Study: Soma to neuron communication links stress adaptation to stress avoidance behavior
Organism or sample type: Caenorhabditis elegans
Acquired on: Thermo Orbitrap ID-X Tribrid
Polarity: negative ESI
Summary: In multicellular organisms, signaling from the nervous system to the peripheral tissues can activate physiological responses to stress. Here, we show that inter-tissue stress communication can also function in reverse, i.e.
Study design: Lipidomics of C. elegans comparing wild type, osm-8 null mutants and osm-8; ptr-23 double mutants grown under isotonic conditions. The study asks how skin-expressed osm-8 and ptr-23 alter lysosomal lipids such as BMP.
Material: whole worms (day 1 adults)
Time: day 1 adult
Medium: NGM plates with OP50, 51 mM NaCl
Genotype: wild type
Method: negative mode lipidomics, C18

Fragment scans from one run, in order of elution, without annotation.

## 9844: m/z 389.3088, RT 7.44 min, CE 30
<pre>
54.851,6.7
57.723,6.7
59.014,100.0
66.359,7.0
87.009,8.0
287.628,6.5
</pre>

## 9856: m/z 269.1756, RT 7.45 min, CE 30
<pre>
119.014,39.1
269.176,100.0
</pre>

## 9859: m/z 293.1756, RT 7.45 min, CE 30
<pre>
59.014,39.1
193.160,100.0
235.222,34.4
249.185,76.9
293.179,66.3
</pre>

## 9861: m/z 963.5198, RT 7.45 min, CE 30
<pre>
241.013,26.7
281.249,38.0
301.218,19.3
357.266,15.1
417.240,15.0
881.519,100.0
882.509,18.8
</pre>

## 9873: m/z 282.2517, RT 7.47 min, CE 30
<pre>
83.050,11.1
116.854,8.9
119.027,7.5
282.252,100.0
</pre>

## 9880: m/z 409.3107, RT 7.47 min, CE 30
<pre>
51.312,90.7
52.520,100.0
75.805,97.7
</pre>

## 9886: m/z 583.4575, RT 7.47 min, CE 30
<pre>
108.852,18.3
225.009,27.5
293.070,100.0
296.028,15.7
300.701,17.7
413.342,15.4
471.781,17.3
476.523,19.2
523.445,18.5
541.448,55.5
583.453,78.7
</pre>

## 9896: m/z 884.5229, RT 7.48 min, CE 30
<pre>
114.113,17.0
132.032,18.0
281.249,20.3
301.218,100.0
633.691,16.4
844.891,20.0
884.531,72.8
</pre>

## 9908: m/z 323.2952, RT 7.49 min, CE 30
<pre>
73.910,1.5
323.295,100.0
</pre>

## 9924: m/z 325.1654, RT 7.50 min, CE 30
<pre>
324.299,100.0
325.198,32.0
325.238,91.3
325.311,72.1
</pre>

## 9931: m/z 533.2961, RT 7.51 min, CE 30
<pre>
57.035,49.6
59.014,100.0
113.061,62.2
197.815,42.2
449.823,48.2
</pre>

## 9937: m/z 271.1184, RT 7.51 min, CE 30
<pre>
59.014,48.3
62.023,27.7
87.009,66.7
165.914,27.2
183.103,25.1
271.121,100.0
</pre>
